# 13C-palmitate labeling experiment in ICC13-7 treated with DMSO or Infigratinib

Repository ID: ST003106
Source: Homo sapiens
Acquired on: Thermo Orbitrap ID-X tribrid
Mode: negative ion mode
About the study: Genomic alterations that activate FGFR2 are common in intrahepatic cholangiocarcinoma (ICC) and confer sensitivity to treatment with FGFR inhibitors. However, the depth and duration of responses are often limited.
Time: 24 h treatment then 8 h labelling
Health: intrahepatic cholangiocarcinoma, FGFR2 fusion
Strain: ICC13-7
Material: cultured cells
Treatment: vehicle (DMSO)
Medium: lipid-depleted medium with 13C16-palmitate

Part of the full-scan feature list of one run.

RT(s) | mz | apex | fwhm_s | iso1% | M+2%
203 | 122.061 | 1.3e5 | 8 | - | -
203 | 188.035 | 1.2e5 | 5 | - | -
203 | 171.114 | 1.1e5 | 11 | - | -
204 | 131.071 | 2.2e5 | 9 | - | -
205 | 262.579 | 1.5e6 | 9 | - | -
205 | 156.052 | 1.4e6 | 3 | 19 | -
205 | 144.067 | 1.1e6 | 4 | 4 | -
205 | 171.103 | 1.1e6 | 4 | 9 | -
205 | 187.098 | 9.7e5 | 4 | 8 | 10
205 | 289.119 | 8.3e5 | 9 | - | -
205 | 133.087 | 7.4e5 | 4 | 9 | -
205 | 197.028 | 6.6e5 | 7 | 36 | -
205 | 201.113 | 6.4e5 | 31 | 10 | -
205 | 227.090 | 6.2e5 | 7 | - | -
205 | 183.103 | 5.5e5 | 3 | 16 | -
205 | 526.165 | 4.4e5 | 9 | - | -
205 | 155.057 | 4.3e5 | 7 | - | -
205 | 75.009 | 4.2e5 | 9 | - | -
205 | 147.066 | 4.2e5 | 7 | - | -
205 | 126.056 | 4.2e5 | 4 | 7 | -
205 | 161.082 | 4.1e5 | 7 | 10 | 18
205 | 303.142 | 3.9e5 | 9 | - | -
205 | 143.057 | 3.8e5 | 9 | - | -
205 | 261.091 | 3.8e5 | 9 | - | -
205 | 344.169 | 3.6e5 | 11 | - | -
205 | 177.057 | 3.2e5 | 4 | - | -
205 | 301.163 | 3.1e5 | 9 | - | -
205 | 270.096 | 3.0e5 | 9 | - | -
205 | 160.044 | 3.0e5 | 9 | - | -
205 | 164.002 | 2.9e5 | 4 | - | -
205 | 157.087 | 2.8e5 | 9 | 15 | -
205 | 113.061 | 2.6e5 | 7 | - | -
205 | 178.018 | 2.3e5 | 4 | - | -
205 | 204.036 | 2.2e5 | 11 | - | -
205 | 105.056 | 2.1e5 | 4 | - | -
205 | 229.131 | 2.0e5 | 11 | - | -
205 | 187.084 | 2.0e5 | 9 | - | -
205 | 229.069 | 2.0e5 | 9 | - | -
205 | 133.992 | 2.0e5 | 4 | - | -
205 | 227.093 | 1.9e5 | 15 | - | -
205 | 353.197 | 1.7e5 | 9 | - | -
205 | 367.213 | 1.6e5 | 9 | - | -
205 | 203.129 | 1.6e5 | 9 | - | -
205 | 215.093 | 1.6e5 | 13 | - | -
205 | 155.071 | 1.6e5 | 7 | - | -
205 | 89.024 | 1.5e5 | 15 | - | -
205 | 299.122 | 1.5e5 | 13 | - | -
205 | 272.137 | 1.5e5 | 9 | - | -
205 | 174.059 | 1.4e5 | 4 | - | -
205 | 155.090 | 1.4e5 | 3 | - | -
205 | 83.050 | 1.2e5 | 7 | - | -
205 | 218.049 | 1.2e5 | 7 | - | -
205 | 385.195 | 1.1e5 | 11 | - | -
205 | 168.097 | 1.1e5 | 5 | - | -
205 | 168.079 | 1.1e5 | 4 | - | -
205 | 101.024 | 1.0e5 | 15 | - | -
205 | 146.084 | 9.8e4 | 7 | - | -
205 | 202.080 | 9.7e4 | 7 | - | -
206 | 131.071 | 1.7e6 | 6 | 6 | -
206 | 166.018 | 1.2e6 | 4 | - | -
206 | 156.052 | 1.2e6 | 3 | 22 | -
206 | 188.093 | 1.2e6 | 4 | 8 | 11
206 | 116.043 | 1.1e6 | 4 | 6 | -
206 | 159.066 | 7.6e5 | 7 | - | -
206 | 144.067 | 4.9e5 | 3 | 9 | -
206 | 176.095 | 4.7e5 | 4 | 18 | -
206 | 115.076 | 4.7e5 | 20 | - | -
206 | 137.036 | 4.5e5 | 4 | - | -
206 | 133.042 | 4.1e5 | 4 | - | -
206 | 143.071 | 4.0e5 | 4 | 8 | 12
206 | 157.123 | 3.9e5 | 8 | - | -
206 | 185.013 | 3.5e5 | 7 | - | -
206 | 169.087 | 3.2e5 | 7 | 14 | -
206 | 164.050 | 3.1e5 | 4 | 7 | 36
206 | 170.050 | 2.9e5 | 4 | - | -
206 | 136.892 | 2.9e5 | 18 | - | -
206 | 173.082 | 2.9e5 | 7 | 14 | -
206 | 175.098 | 2.9e5 | 5 | 8 | -
206 | 189.113 | 2.7e5 | 4 | 21 | -
206 | 141.924 | 2.6e5 | 13 | - | -
206 | 178.047 | 2.5e5 | 4 | - | -
206 | 162.097 | 2.4e5 | 4 | 23 | -
206 | 161.090 | 2.3e5 | 5 | 21 | -
206 | 143.108 | 2.2e5 | 11 | - | -
206 | 187.109 | 1.8e5 | 10 | - | -
206 | 192.026 | 1.6e5 | 4 | - | -
206 | 187.061 | 1.5e5 | 18 | - | -
206 | 133.051 | 1.5e5 | 7 | - | -
206 | 174.097 | 1.4e5 | 4 | - | -
206 | 182.095 | 1.4e5 | 4 | - | -
206 | 111.009 | 1.3e5 | 6 | - | -
206 | 170.077 | 1.3e5 | 4 | - | -
206 | 177.103 | 1.3e5 | 6 | - | -
206 | 139.051 | 1.3e5 | 4 | - | -
206 | 197.082 | 1.3e5 | 4 | - | -
206 | 175.061 | 1.2e5 | 4 | - | -
206 | 189.077 | 1.2e5 | 7 | - | -
206 | 114.020 | 1.1e5 | 4 | - | -
206 | 177.085 | 1.1e5 | 4 | - | -
206 | 178.065 | 1.1e5 | 7 | - | -
